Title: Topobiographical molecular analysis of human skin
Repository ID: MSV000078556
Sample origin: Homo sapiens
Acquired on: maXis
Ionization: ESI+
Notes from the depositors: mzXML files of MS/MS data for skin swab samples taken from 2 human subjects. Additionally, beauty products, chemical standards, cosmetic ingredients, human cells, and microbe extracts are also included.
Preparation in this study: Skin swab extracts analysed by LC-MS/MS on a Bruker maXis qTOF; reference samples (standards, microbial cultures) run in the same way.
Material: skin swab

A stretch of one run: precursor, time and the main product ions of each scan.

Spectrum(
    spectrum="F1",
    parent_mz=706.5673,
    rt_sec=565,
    peaks=[(151.1122, 4), (163.0784, 4), (167.1431, 4), (175.1329, 9), (182.9958, 4), (233.1801, 4), (243.1018, 7), (261.1106, 5), (283.2617, 9), (291.2253, 5), (301.2244, 4), (323.2589, 4), (323.2956, 11), (349.2668, 5), (365.1347, 100), (366.1386, 23), (379.2523, 7), (406.8033, 4), (431.3140, 7), (448.3123, 4), (452.3119, 4), (655.7335, 5), (671.3019, 4), (689.5552, 5), (703.5400, 6), (703.6302, 4), (704.5159, 4), (704.5588, 5)]
)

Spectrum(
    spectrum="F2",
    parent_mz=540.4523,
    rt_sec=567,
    peaks=[(95.0880, 4), (99.0434, 8), (101.0585, 9), (121.1009, 5), (129.0538, 6), (133.0984, 7), (134.1105, 4), (135.0816, 5), (151.1121, 8), (157.1035, 4), (172.0520, 4), (175.1135, 11), (193.1212, 27), (194.1265, 9), (209.1508, 4), (211.1324, 100), (212.1358, 23), (225.2190, 4), (238.2517, 4), (250.2551, 12), (268.2622, 6), (337.1039, 5), (493.4100, 6), (504.4720, 8), (522.4134, 6), (522.4878, 12), (524.4334, 4), (524.4876, 5)]
)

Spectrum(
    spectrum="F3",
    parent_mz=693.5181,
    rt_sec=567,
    peaks=[(149.1298, 23), (155.1097, 25), (173.1501, 29), (175.1313, 34), (177.1642, 24), (183.2088, 23), (225.1414, 23), (233.1618, 24), (233.1830, 31), (234.1751, 25), (251.1967, 24), (255.2317, 100), (283.2591, 70), (284.2652, 36), (337.1176, 23), (339.2260, 28), (378.2268, 23), (391.2672, 25), (393.2242, 25), (395.2431, 28), (562.4714, 35), (685.5055, 38), (690.5136, 69), (690.5931, 63), (690.9250, 25), (691.0297, 29), (691.5043, 39), (691.5288, 81)]
)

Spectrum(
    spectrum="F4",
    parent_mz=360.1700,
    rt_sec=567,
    peaks=[(105.0324, 35), (106.0327, 2), (150.1239, 2), (163.0751, 100), (164.0785, 12), (165.0794, 3)]
)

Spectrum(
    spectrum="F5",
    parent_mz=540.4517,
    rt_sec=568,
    peaks=[(99.0432, 4), (105.0703, 5), (106.0682, 3), (113.0571, 8), (119.0844, 4), (129.0546, 7), (130.0775, 3), (133.0833, 3), (133.0988, 8), (157.1035, 3), (173.1516, 3), (175.1126, 5), (193.1217, 34), (211.1324, 100), (212.1359, 11), (231.1987, 3), (237.1462, 4), (249.1337, 3), (250.2500, 6), (282.2859, 3), (436.3409, 4), (492.4757, 4), (504.4703, 5), (522.4904, 11), (537.5364, 4), (538.4283, 5), (538.7943, 3), (540.4468, 3)]
)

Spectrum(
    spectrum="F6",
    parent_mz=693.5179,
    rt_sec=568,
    peaks=[(115.0811, 51), (116.0793, 40), (117.0910, 46), (157.1193, 40), (164.1186, 46), (173.1521, 77), (173.1987, 38), (175.1271, 91), (195.1046, 38), (203.0712, 40), (205.1589, 38), (231.1936, 54), (251.1915, 40), (255.2301, 69), (283.2606, 60), (309.2799, 100), (310.2821, 40), (329.2450, 42), (379.2443, 71), (445.3324, 42), (685.0044, 46), (685.5189, 85), (686.0267, 38), (687.4591, 48), (687.5023, 45), (689.4974, 40), (690.5646, 66), (691.4813, 72)]
)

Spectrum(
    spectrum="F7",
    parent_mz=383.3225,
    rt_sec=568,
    peaks=[(91.0526, 68), (116.0665, 77), (119.0780, 68), (160.1165, 74), (169.1022, 65), (211.1105, 68), (219.1763, 100), (269.2569, 90), (324.3161, 52), (368.3473, 68), (381.1278, 45), (381.2603, 71)]
)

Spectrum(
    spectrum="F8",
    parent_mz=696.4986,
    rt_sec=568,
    peaks=[(115.1128, 9), (117.0910, 7), (173.1528, 16), (175.1374, 6), (231.1966, 7), (232.2053, 4), (234.1814, 4), (243.1319, 4), (277.1402, 4), (283.2599, 10), (298.7356, 5), (300.2243, 4), (309.2764, 11), (311.2860, 5), (328.7834, 4), (337.0959, 4), (371.2371, 4), (379.1398, 4), (441.2543, 5), (685.0120, 6), (685.5184, 6), (686.0225, 7), (693.0284, 5), (693.5271, 100), (694.0334, 71), (694.3573, 4), (694.5358, 39)]
)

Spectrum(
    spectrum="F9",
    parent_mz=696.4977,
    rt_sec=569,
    peaks=[(115.1102, 10), (117.0905, 5), (133.0947, 5), (173.1519, 11), (214.1534, 4), (233.1729, 4), (240.1717, 3), (255.1499, 4), (281.2464, 9), (283.2616, 6), (290.2380, 5), (309.2776, 11), (310.2772, 4), (337.1089, 4), (385.2341, 4), (387.2699, 4), (429.2857, 4), (485.3377, 4), (587.4003, 4), (685.0175, 13), (685.5140, 14), (686.0053, 9), (693.4601, 6), (693.5302, 100), (693.9129, 4), (694.0316, 98), (694.4546, 4), (694.5335, 52)]
)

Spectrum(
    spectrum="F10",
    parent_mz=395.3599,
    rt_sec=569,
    peaks=[(91.0551, 10), (95.0840, 8), (105.0661, 9), (107.9618, 8), (111.1105, 9), (117.0689, 11), (133.0855, 13), (133.1010, 23), (141.1633, 10), (147.0075, 9), (147.1160, 9), (173.1320, 10), (182.1043, 9), (195.1247, 12), (199.0231, 11), (201.1588, 10), (241.1934, 28), (247.2387, 8), (261.2513, 8), (262.1338, 10), (275.2676, 14), (298.2673, 8), (327.2854, 10), (339.3063, 14), (361.2311, 8), (368.1907, 9), (393.3040, 8), (395.3650, 100)]
)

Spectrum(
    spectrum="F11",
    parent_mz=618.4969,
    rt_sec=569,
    peaks=[(117.0710, 6), (119.0833, 5), (133.1007, 9), (145.0991, 12), (146.1025, 5), (147.1169, 5), (148.1184, 5), (149.0976, 5), (151.1145, 5), (157.0993, 5), (187.1441, 5), (200.1438, 5), (204.1350, 6), (227.1804, 5), (264.1495, 5), (270.2266, 5), (272.1977, 5), (283.2688, 7), (311.2754, 5), (333.9660, 6), (338.1135, 5), (381.1942, 5), (395.3662, 100), (396.3691, 26), (397.3697, 7), (411.3614, 6), (615.4534, 12), (616.4749, 9)]
)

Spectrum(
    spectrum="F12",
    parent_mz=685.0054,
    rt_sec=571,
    peaks=[(103.0452, 12), (115.1105, 27), (117.0902, 13), (124.1223, 13), (173.1509, 45), (175.1292, 23), (231.1652, 17), (231.1945, 27), (232.1971, 24), (233.1738, 21), (234.1780, 17), (247.1354, 13), (269.7227, 21), (272.1954, 12), (290.2357, 15), (291.2065, 15), (298.7381, 14), (327.7648, 15), (337.1097, 14), (365.1320, 13), (366.1430, 25), (401.2298, 15), (452.8399, 12), (483.2588, 12), (667.5526, 14), (682.5546, 18), (683.4954, 18), (685.0096, 100)]
)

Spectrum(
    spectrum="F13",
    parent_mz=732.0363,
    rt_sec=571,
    peaks=[(95.0859, 6), (96.0889, 4), (117.0929, 4), (121.1023, 4), (133.0845, 4), (166.0906, 5), (221.1378, 4), (223.1409, 4), (229.1534, 4), (299.1571, 5), (308.2693, 4), (309.2773, 100), (310.2814, 18), (311.2928, 5), (353.3064, 5), (419.2296, 4), (434.8466, 4), (445.2510, 7), (473.2993, 4), (506.4500, 4), (588.9428, 4), (646.4689, 5), (698.4832, 5), (724.5182, 4), (729.0688, 4), (729.4269, 5), (729.5251, 8), (730.5347, 17)]
)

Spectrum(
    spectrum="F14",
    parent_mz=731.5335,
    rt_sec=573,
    peaks=[(95.0860, 6), (115.1110, 6), (133.0915, 6), (165.1620, 6), (177.1102, 6), (205.1106, 6), (213.1375, 7), (247.2358, 6), (255.2284, 8), (269.7270, 8), (305.1500, 6), (309.2792, 100), (310.2823, 43), (311.2921, 7), (337.1029, 9), (354.3156, 6), (397.2519, 6), (417.2202, 6), (473.2963, 6), (685.5268, 6), (714.5590, 6), (727.0421, 6), (727.6028, 7), (728.5069, 8), (728.5520, 10), (729.5165, 7), (729.5661, 8), (731.5415, 82)]
)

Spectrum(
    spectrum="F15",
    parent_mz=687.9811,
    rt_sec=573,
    peaks=[(159.1369, 18), (173.1539, 63), (174.1579, 14), (231.1965, 22), (233.1133, 18), (242.2191, 14), (269.7143, 26), (270.2196, 12), (272.1954, 13), (291.2139, 17), (298.7395, 32), (301.2171, 12), (327.7567, 17), (328.2575, 17), (335.2209, 11), (347.2725, 23), (359.2178, 12), (359.2567, 16), (367.2570, 11), (401.2271, 18), (403.2404, 11), (405.3225, 14), (561.4069, 12), (569.4606, 15), (660.7629, 11), (685.0131, 100), (685.5150, 91), (686.0244, 72)]
)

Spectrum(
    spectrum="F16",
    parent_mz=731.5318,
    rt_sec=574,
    peaks=[(95.0860, 7), (115.1111, 6), (133.0856, 6), (135.1209, 7), (149.1390, 6), (175.1299, 6), (176.1258, 6), (177.1114, 6), (214.1692, 7), (224.1314, 6), (227.0818, 6), (280.1072, 6), (297.2756, 6), (309.2776, 100), (310.2827, 22), (311.2740, 6), (369.3479, 6), (383.1768, 6), (383.3559, 7), (419.2345, 7), (431.2727, 7), (473.3183, 7), (573.9005, 6), (721.0237, 6), (728.5819, 10), (729.5286, 22), (729.5884, 7), (730.0259, 11)]
)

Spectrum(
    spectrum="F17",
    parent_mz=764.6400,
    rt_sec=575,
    peaks=[(111.0821, 4), (135.1152, 5), (149.0977, 4), (155.1048, 4), (167.1071, 5), (173.1349, 7), (173.1543, 4), (185.1326, 4), (233.1731, 6), (261.1757, 4), (283.2619, 100), (284.2672, 11), (291.2193, 5), (307.2584, 5), (311.2897, 4), (323.2529, 4), (326.8219, 4), (351.2166, 4), (429.3673, 4), (445.3008, 7), (463.2969, 5), (487.3219, 5), (698.5132, 5), (747.6143, 6), (760.9061, 4), (762.0472, 4), (762.5549, 5), (762.6446, 10)]
)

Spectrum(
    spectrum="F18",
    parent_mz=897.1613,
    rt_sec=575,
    peaks=[(115.0754, 29), (115.1100, 48), (117.0905, 27), (125.0946, 30), (173.1522, 97), (174.1555, 30), (175.1315, 49), (193.1270, 27), (214.1576, 40), (231.1970, 80), (233.1766, 70), (241.2856, 33), (289.2367, 37), (291.2215, 49), (306.2277, 46), (311.2144, 31), (315.2308, 29), (349.2593, 36), (405.2729, 29), (574.4389, 29), (698.5002, 31), (765.1953, 34), (791.5419, 41), (815.0822, 48), (879.6906, 29), (892.7088, 29), (894.6624, 100), (895.0118, 34)]
)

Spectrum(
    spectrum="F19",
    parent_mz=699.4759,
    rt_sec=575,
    peaks=[(173.1531, 9), (309.2773, 5), (387.2732, 3), (695.5147, 3), (696.0084, 64), (696.5114, 100), (696.9409, 3), (697.0109, 47), (697.5163, 14)]
)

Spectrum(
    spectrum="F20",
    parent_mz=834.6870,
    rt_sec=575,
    peaks=[(96.0891, 7), (131.0795, 7), (133.0856, 9), (175.1088, 8), (233.0678, 9), (251.2094, 7), (256.2288, 7), (261.1018, 7), (269.2571, 7), (270.2171, 16), (271.2082, 7), (284.2184, 7), (300.2555, 7), (307.2606, 9), (309.2767, 100), (310.2844, 14), (327.7607, 8), (400.1660, 7), (419.1705, 7), (464.5287, 12), (501.8796, 9), (539.4225, 7), (543.4102, 7), (681.9918, 8), (826.3848, 7), (830.6107, 13), (831.6036, 12), (832.6822, 28)]
)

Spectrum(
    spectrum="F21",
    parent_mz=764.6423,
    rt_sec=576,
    peaks=[(111.0793, 4), (117.0905, 6), (133.0848, 7), (144.1077, 4), (159.1187, 7), (173.1530, 4), (175.1355, 8), (201.1776, 4), (234.1770, 4), (245.1676, 4), (272.1980, 5), (283.2616, 100), (284.2660, 23), (285.2603, 6), (295.1922, 4), (307.2603, 7), (445.3411, 4), (447.2918, 6), (463.3060, 4), (487.3241, 4), (727.6070, 6), (747.5873, 5), (755.0330, 4), (761.1201, 5), (761.5566, 6), (762.6391, 17), (762.7002, 4), (762.8687, 5)]
)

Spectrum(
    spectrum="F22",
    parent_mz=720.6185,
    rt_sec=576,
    peaks=[(129.0502, 8), (155.1246, 8), (165.1647, 8), (235.1577, 9), (272.1980, 9), (283.2624, 100), (284.2655, 28), (307.2615, 24), (308.2698, 10), (309.2820, 23), (337.1129, 10), (354.7614, 8), (368.2827, 8), (381.1034, 13), (421.3527, 14), (479.4168, 8), (501.3762, 15), (535.4036, 9), (667.5058, 9), (673.4880, 8), (683.5827, 18), (684.5833, 9), (716.4986, 8), (717.4908, 20), (717.5505, 11), (718.0267, 14), (718.4992, 11), (718.6152, 32)]
)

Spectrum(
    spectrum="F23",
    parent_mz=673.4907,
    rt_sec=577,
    peaks=[(95.0860, 13), (101.0630, 15), (109.1016, 13), (115.1068, 20), (123.1123, 13), (133.0926, 14), (173.1490, 22), (177.1669, 14), (249.1163, 16), (281.2475, 56), (283.2617, 100), (284.2725, 28), (297.2806, 14), (307.2623, 16), (309.2776, 79), (310.2820, 69), (361.2360, 21), (361.3107, 15), (365.1381, 22), (396.3727, 14), (635.5253, 13), (652.5805, 17), (669.5256, 20), (669.9578, 14), (670.0199, 18), (670.5110, 34), (671.4099, 16), (671.4916, 34)]
)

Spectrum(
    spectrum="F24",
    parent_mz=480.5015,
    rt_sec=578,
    peaks=[(112.0956, 61), (141.1162, 100), (177.0954, 49), (181.1211, 41), (187.1452, 43), (220.9045, 37), (228.2636, 37), (239.1453, 45), (256.2589, 51), (257.2688, 49), (271.2670, 47), (311.3071, 35), (315.0189, 47), (315.8522, 39), (337.0981, 33), (381.3302, 37), (435.3629, 31), (436.3719, 51), (438.3824, 37), (448.4301, 39), (459.2216, 39), (463.3949, 82), (465.3687, 39), (478.2505, 43), (478.4008, 49)]
)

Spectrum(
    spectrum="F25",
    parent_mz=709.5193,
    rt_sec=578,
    peaks=[(95.0860, 2), (117.0883, 2), (133.0833, 3), (265.2535, 3), (309.2773, 35), (310.2832, 12), (365.1344, 100), (366.1373, 29), (367.1410, 5), (377.2375, 3), (706.5214, 2), (706.5702, 3), (706.6080, 4), (706.9685, 2), (707.5684, 7)]
)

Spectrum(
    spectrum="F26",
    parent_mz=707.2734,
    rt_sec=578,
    peaks=[(123.1189, 3), (135.1183, 3), (173.1507, 3), (227.2027, 3), (231.1956, 4), (298.7346, 3), (309.2773, 39), (310.2785, 9), (320.1990, 4), (354.3119, 3), (365.1355, 100), (366.1372, 34), (367.1381, 6), (375.2245, 4), (412.2022, 5), (413.3696, 3), (431.2931, 3), (529.4073, 4), (613.8814, 3), (634.4144, 4), (663.4791, 4), (703.5170, 6), (703.6345, 4), (704.5172, 4), (704.6052, 6), (705.4804, 4), (705.5305, 7), (705.6013, 5)]
)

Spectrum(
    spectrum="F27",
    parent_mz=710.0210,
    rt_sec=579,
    peaks=[(133.0872, 4), (149.1316, 2), (183.1373, 2), (227.2012, 3), (243.1016, 3), (265.2526, 2), (309.2787, 55), (310.2818, 8), (337.1006, 2), (365.1354, 100), (366.1383, 31), (367.1378, 11), (429.2549, 2), (706.4724, 2), (706.5721, 4), (707.4297, 3), (707.5783, 5), (708.5173, 3)]
)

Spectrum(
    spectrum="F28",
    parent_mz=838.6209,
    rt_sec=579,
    peaks=[(115.1113, 24), (117.0902, 31), (136.1001, 22), (140.1588, 19), (157.1254, 22), (173.1521, 81), (227.1990, 42), (228.2065, 19), (231.1916, 27), (233.1733, 23), (237.1189, 22), (243.1667, 18), (255.1593, 18), (279.2426, 19), (300.0452, 18), (309.2761, 100), (310.2814, 78), (583.4237, 19), (662.5949, 19), (680.6057, 21), (808.0040, 20), (834.7001, 43), (835.6022, 22), (835.6972, 63), (835.9606, 30), (836.5716, 20), (836.6228, 45), (836.6900, 27)]
)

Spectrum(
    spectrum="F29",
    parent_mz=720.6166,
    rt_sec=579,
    peaks=[(99.0444, 8), (108.0843, 8), (109.0998, 8), (127.0724, 8), (141.0948, 8), (149.1365, 8), (173.1523, 12), (215.1625, 8), (232.2004, 9), (243.1778, 8), (257.1587, 8), (260.2414, 8), (283.2624, 100), (284.2657, 33), (298.7336, 19), (307.2608, 21), (309.2797, 16), (327.2476, 8), (361.9268, 9), (375.2130, 10), (381.1072, 17), (408.0350, 8), (411.3575, 8), (422.8171, 8), (521.3981, 8), (683.5833, 14), (717.5370, 15), (718.6115, 17)]
)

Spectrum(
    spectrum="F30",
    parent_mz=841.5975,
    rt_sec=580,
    peaks=[(95.0492, 8), (103.0978, 9), (115.1109, 14), (117.0906, 13), (173.1538, 43), (174.1588, 11), (214.1516, 9), (227.2004, 41), (231.1947, 12), (233.1657, 21), (284.2181, 9), (333.2362, 9), (337.1236, 9), (365.1366, 25), (369.2598, 13), (485.3419, 8), (524.2143, 9), (662.6062, 16), (678.4860, 8), (680.6074, 13), (681.6215, 9), (830.1148, 13), (831.6163, 8), (838.6358, 100), (839.1389, 91), (839.5457, 14), (839.6402, 80), (839.8568, 9)]
)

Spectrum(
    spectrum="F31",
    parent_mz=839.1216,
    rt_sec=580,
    peaks=[(115.1174, 22), (133.0993, 20), (173.1530, 50), (214.1545, 24), (227.2014, 45), (231.1924, 33), (233.1710, 30), (269.7170, 21), (299.2330, 20), (309.2766, 61), (310.2829, 51), (337.2623, 36), (423.2505, 23), (429.2781, 23), (430.3150, 22), (656.4663, 21), (662.6190, 29), (680.6193, 23), (793.5618, 29), (794.9850, 20), (830.1284, 21), (831.7366, 20), (834.7045, 24), (835.6274, 24), (835.7009, 100), (836.6193, 23), (836.6937, 54), (837.1180, 33)]
)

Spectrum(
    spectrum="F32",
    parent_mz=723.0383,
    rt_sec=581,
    peaks=[(115.1111, 13), (116.0815, 7), (117.0922, 9), (119.0889, 7), (173.1544, 14), (231.1940, 7), (283.2626, 98), (284.2664, 30), (285.2615, 9), (303.9251, 7), (309.2776, 12), (381.0965, 14), (383.1376, 8), (397.3763, 7), (411.3597, 9), (586.4804, 6), (714.0360, 12), (717.1633, 7), (719.5536, 7), (719.6133, 10), (719.9897, 10), (720.1160, 9), (720.4992, 18), (720.5384, 13), (720.6305, 100), (720.7937, 6), (721.0000, 9), (721.5327, 14)]
)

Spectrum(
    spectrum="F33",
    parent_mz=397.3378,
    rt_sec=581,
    peaks=[(105.0713, 40), (107.0821, 19), (116.9958, 25), (121.1025, 25), (123.9475, 20), (133.0970, 18), (141.0901, 23), (141.1137, 22), (145.1000, 22), (159.1160, 22), (173.1268, 19), (175.1113, 19), (183.1361, 21), (188.1119, 18), (189.1605, 25), (190.8926, 27), (192.9473, 20), (196.1196, 18), (201.1586, 21), (230.0845, 19), (261.2494, 22), (329.3280, 22), (333.1672, 19), (337.0947, 19), (377.2259, 20), (379.3488, 20), (395.2305, 27), (395.3690, 100)]
)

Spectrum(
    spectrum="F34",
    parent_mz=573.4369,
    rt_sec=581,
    peaks=[(119.0867, 45), (146.0977, 41), (157.1243, 39), (187.1451, 47), (207.9190, 49), (223.1708, 75), (232.1095, 49), (239.1610, 33), (248.8576, 39), (261.1112, 63), (269.2449, 29), (275.1743, 37), (285.2111, 39), (298.2502, 41), (323.2933, 100), (337.0949, 35), (353.0704, 41), (354.0835, 37), (365.1335, 29), (375.3254, 39), (416.9140, 39), (420.7999, 39), (427.1903, 43), (540.4893, 39), (571.4379, 61), (571.4573, 69), (571.5143, 39)]
)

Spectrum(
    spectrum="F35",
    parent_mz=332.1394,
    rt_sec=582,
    peaks=[(95.0879, 4), (105.0330, 20), (106.0375, 8), (129.9913, 4), (149.0595, 100), (150.0634, 25), (151.0632, 5), (176.9895, 5), (290.8154, 3), (295.1919, 3), (312.2021, 4), (313.1830, 3), (314.2782, 3), (329.9163, 4)]
)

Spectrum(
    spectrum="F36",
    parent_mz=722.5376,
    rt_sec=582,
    peaks=[(115.1091, 10), (117.0913, 10), (133.0841, 7), (173.1512, 40), (175.1335, 9), (231.1953, 9), (233.1699, 9), (283.2617, 95), (284.2649, 15), (307.2608, 11), (309.2770, 10), (311.2202, 8), (365.1342, 7), (371.2352, 7), (381.1198, 12), (676.9022, 7), (714.0362, 13), (715.0421, 11), (716.5126, 7), (717.0221, 12), (718.9910, 9), (719.5131, 13), (719.5381, 15), (719.6165, 7), (719.9858, 7), (720.2631, 7), (720.5255, 7), (720.6316, 100)]
)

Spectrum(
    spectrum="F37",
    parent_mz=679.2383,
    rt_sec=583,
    peaks=[(115.1113, 2), (124.0804, 3), (150.1287, 2), (161.1320, 2), (163.1141, 2), (221.1499, 2), (253.1667, 4), (281.2429, 3), (283.2599, 16), (284.2688, 3), (295.1817, 3), (303.2296, 2), (337.1035, 41), (338.1077, 10), (361.2360, 5), (362.2397, 4), (365.1353, 100), (366.1385, 20), (367.1366, 3), (379.2428, 3), (641.4577, 3), (642.4547, 3), (663.4542, 3), (676.4747, 3), (676.5345, 3), (676.6122, 7), (677.5288, 3), (677.6133, 5)]
)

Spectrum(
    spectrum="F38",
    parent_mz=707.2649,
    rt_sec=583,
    peaks=[(125.0945, 4), (141.0877, 3), (147.1160, 3), (167.1301, 3), (204.1492, 4), (227.2001, 8), (257.1077, 3), (265.2041, 4), (283.2627, 4), (301.2122, 4), (307.2655, 4), (308.2208, 3), (309.2782, 17), (310.2805, 4), (337.2368, 3), (365.1344, 100), (366.1399, 32), (367.1432, 5), (368.1548, 3), (449.8330, 4), (583.8930, 3), (607.9207, 4), (625.4686, 4), (638.9796, 3), (703.5210, 5), (704.4648, 3), (704.6243, 6), (705.5274, 4)]
)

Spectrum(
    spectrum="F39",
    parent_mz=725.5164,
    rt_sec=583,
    peaks=[(115.1112, 7), (117.0892, 4), (173.1536, 16), (174.1550, 3), (175.1325, 5), (193.1407, 3), (231.1936, 6), (233.1763, 4), (283.2629, 4), (284.2633, 5), (289.2334, 6), (292.2174, 3), (298.7362, 3), (308.2557, 3), (328.2610, 3), (337.1037, 6), (349.2628, 3), (371.2408, 3), (381.1031, 5), (543.3976, 3), (641.4372, 3), (714.0361, 5), (714.5401, 7), (721.6260, 4), (722.0460, 3), (722.5530, 92), (723.0543, 100), (723.5571, 67)]
)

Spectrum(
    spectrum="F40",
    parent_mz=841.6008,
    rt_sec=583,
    peaks=[(115.0726, 5), (115.1099, 12), (116.1179, 6), (117.0905, 9), (151.1145, 7), (173.1526, 21), (175.1359, 7), (233.1780, 8), (243.1729, 7), (249.2091, 6), (269.2406, 5), (289.2332, 5), (291.2210, 5), (365.1300, 7), (366.1375, 6), (366.2782, 5), (371.2360, 6), (596.4846, 5), (660.4645, 5), (719.5027, 5), (830.1378, 6), (831.1139, 6), (837.6101, 5), (838.6345, 92), (839.1357, 100), (839.2778, 5), (839.5446, 6), (839.6417, 91)]
)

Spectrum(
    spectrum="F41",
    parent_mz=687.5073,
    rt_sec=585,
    peaks=[(99.0404, 4), (119.0866, 4), (123.0813, 4), (123.9474, 4), (124.1179, 4), (175.1112, 5), (199.1492, 4), (269.2469, 11), (290.2866, 4), (291.1883, 4), (297.2448, 4), (303.2737, 4), (307.2614, 7), (309.2766, 100), (310.2783, 12), (311.2832, 6), (337.2876, 4), (345.2391, 4), (351.3091, 4), (371.2488, 4), (377.2462, 4), (387.2462, 4), (407.1717, 4), (542.3255, 4), (604.5377, 4), (684.2200, 4), (685.4432, 4), (685.5364, 6)]
)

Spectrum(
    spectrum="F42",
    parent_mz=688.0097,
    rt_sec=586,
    peaks=[(95.0859, 4), (111.0790, 3), (111.1168, 3), (133.0862, 7), (161.1404, 4), (175.0901, 3), (184.1301, 3), (203.0767, 3), (205.1189, 3), (255.1570, 3), (255.2311, 5), (265.2511, 4), (285.1102, 4), (309.2776, 100), (310.2811, 20), (337.3149, 3), (345.1984, 4), (349.1994, 4), (401.2343, 4), (403.2328, 3), (411.3542, 5), (481.3290, 3), (523.4585, 3), (600.4551, 4), (649.5005, 4), (684.5411, 5), (685.5104, 10), (686.5051, 18)]
)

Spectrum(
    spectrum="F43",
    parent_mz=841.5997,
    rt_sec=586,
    peaks=[(115.0760, 4), (115.1125, 9), (116.1147, 3), (117.0888, 16), (159.1359, 3), (173.1534, 28), (175.1306, 9), (227.1951, 4), (228.2033, 3), (231.1966, 10), (232.1729, 3), (232.1997, 5), (233.1759, 5), (243.9343, 4), (289.2372, 10), (291.2161, 3), (311.2217, 5), (371.2466, 3), (429.2792, 7), (483.3681, 4), (621.4327, 3), (838.1087, 4), (838.6340, 100), (839.1359, 68), (839.4095, 3), (839.6356, 53), (839.8495, 4), (841.6120, 64)]
)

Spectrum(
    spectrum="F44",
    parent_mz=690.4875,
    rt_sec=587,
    peaks=[(95.0832, 5), (96.0851, 3), (97.0992, 4), (109.1045, 4), (121.1006, 3), (133.0916, 5), (187.1544, 4), (247.2395, 4), (255.2307, 8), (291.2089, 3), (300.2863, 3), (307.2646, 5), (309.2779, 100), (310.2810, 38), (311.2865, 5), (377.2325, 7), (393.2013, 5), (437.2290, 4), (687.0192, 3), (687.5201, 91), (688.0204, 54), (688.5262, 37)]
)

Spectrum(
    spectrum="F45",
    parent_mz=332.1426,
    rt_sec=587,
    peaks=[(105.0334, 17), (106.0364, 2), (129.9823, 2), (134.9752, 2), (146.0905, 2), (148.9787, 2), (149.0593, 100), (150.0612, 16), (151.0656, 4), (195.0186, 2), (197.9727, 3), (213.1142, 3), (247.0887, 3), (269.8607, 3), (277.1667, 3), (279.1894, 3), (295.1817, 2)]
)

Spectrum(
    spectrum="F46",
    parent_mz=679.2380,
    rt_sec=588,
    peaks=[(121.1008, 2), (133.1034, 3), (243.9454, 3), (250.1640, 3), (283.2620, 24), (284.2621, 11), (295.1918, 3), (297.1626, 3), (304.9588, 3), (309.2747, 4), (337.1042, 50), (338.1076, 13), (339.1050, 4), (343.2178, 3), (361.2402, 8), (362.2415, 3), (365.1353, 100), (366.1375, 22), (367.1427, 7), (379.2466, 10), (380.2636, 3), (383.1389, 4), (505.7839, 3), (649.1512, 3), (676.6083, 10), (676.6671, 4), (677.5327, 5), (677.6098, 10)]
)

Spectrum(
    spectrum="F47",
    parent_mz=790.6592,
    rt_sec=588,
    peaks=[(100.0879, 8), (107.0862, 8), (109.0683, 10), (117.0882, 7), (129.9890, 15), (145.1093, 8), (147.1136, 7), (158.9638, 8), (160.1215, 12), (171.1169, 7), (213.1373, 7), (307.2586, 16), (308.2706, 7), (309.2775, 100), (310.2788, 25), (327.7567, 8), (337.1089, 20), (389.2403, 7), (393.2673, 7), (393.7879, 8), (408.3401, 8), (424.2941, 9), (428.3210, 8), (454.8732, 9), (787.5850, 11), (788.2889, 8), (788.5706, 16), (788.6489, 13)]
)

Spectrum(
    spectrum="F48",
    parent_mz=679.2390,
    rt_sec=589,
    peaks=[(149.1339, 2), (159.0840, 2), (243.1851, 2), (267.1793, 2), (283.2631, 16), (284.2654, 3), (295.1985, 2), (295.2292, 2), (297.1649, 3), (308.2654, 2), (337.1037, 58), (338.1041, 7), (361.2325, 3), (362.2405, 2), (365.1343, 100), (366.1371, 26), (367.1347, 3), (379.2440, 5), (380.2552, 2), (465.9688, 2), (676.6070, 4), (677.6202, 4)]
)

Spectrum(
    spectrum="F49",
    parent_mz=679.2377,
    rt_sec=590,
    peaks=[(93.0861, 2), (105.0346, 2), (112.0892, 2), (137.0969, 2), (141.1608, 2), (158.9687, 2), (184.8917, 2), (233.1707, 2), (278.0940, 2), (283.2614, 11), (284.2664, 5), (308.2938, 2), (322.1977, 2), (337.1039, 50), (338.1073, 10), (365.1348, 100), (366.1384, 24), (367.1454, 5), (368.1384, 2), (397.2911, 2), (441.2883, 2), (642.4213, 2), (645.5090, 2), (676.4822, 2), (676.6088, 8), (677.4863, 2), (677.5552, 2), (677.6143, 8)]
)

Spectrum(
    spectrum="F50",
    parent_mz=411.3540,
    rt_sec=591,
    peaks=[(121.1041, 56), (123.9408, 69), (137.1272, 56), (139.0710, 58), (143.0878, 69), (149.1364, 67), (150.9824, 64), (162.9033, 53), (169.1589, 56), (205.1958, 61), (213.9478, 56), (219.2085, 100), (226.9466, 53), (230.8721, 67), (231.2106, 58), (252.0542, 53), (259.2030, 67), (260.9344, 56), (275.9101, 56), (276.2900, 53), (293.2138, 58), (309.9612, 53), (324.8081, 56), (353.7018, 56), (359.2498, 56), (386.1281, 67), (395.3627, 56), (409.2166, 61)]
)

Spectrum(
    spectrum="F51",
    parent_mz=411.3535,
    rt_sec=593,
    peaks=[(95.0821, 5), (96.0851, 5), (97.0659, 6), (109.0974, 6), (117.0753, 9), (123.9408, 6), (133.1015, 6), (141.1184, 7), (143.0878, 7), (148.0797, 7), (149.1024, 6), (162.9084, 8), (182.0990, 5), (183.1172, 5), (190.9063, 6), (191.1756, 11), (193.1848, 5), (209.1305, 8), (243.2286, 5), (259.9174, 5), (275.2680, 14), (277.9185, 5), (307.1535, 6), (309.9088, 7), (395.2846, 6), (396.4081, 6), (409.3775, 5), (411.3594, 100)]
)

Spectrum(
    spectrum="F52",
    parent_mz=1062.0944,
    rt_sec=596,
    peaks=[(98.0693, 5), (112.0857, 21), (141.0498, 6), (141.1132, 100), (142.1146, 11), (154.0861, 5), (156.1040, 5), (180.0816, 5), (231.1350, 5), (236.1339, 6), (279.1593, 5), (300.1827, 5), (310.1713, 6), (327.2205, 5), (354.2330, 5), (370.1923, 5), (394.2219, 5), (416.0617, 5), (434.0552, 5), (468.1301, 5), (475.9485, 5), (481.3465, 5), (564.3898, 5), (599.2259, 6), (896.5040, 5), (936.2054, 6), (938.6951, 5), (988.7462, 7)]
)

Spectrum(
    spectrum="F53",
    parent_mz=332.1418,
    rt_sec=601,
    peaks=[(105.0304, 26), (106.0376, 3), (127.0499, 3), (143.8783, 3), (144.9917, 3), (149.0044, 3), (149.0571, 100), (150.0589, 12), (226.0271, 4), (239.0287, 3), (249.9080, 4), (254.0137, 3), (261.9810, 3), (268.8410, 3), (290.0342, 4), (293.0419, 3), (314.1985, 3), (320.0224, 4)]
)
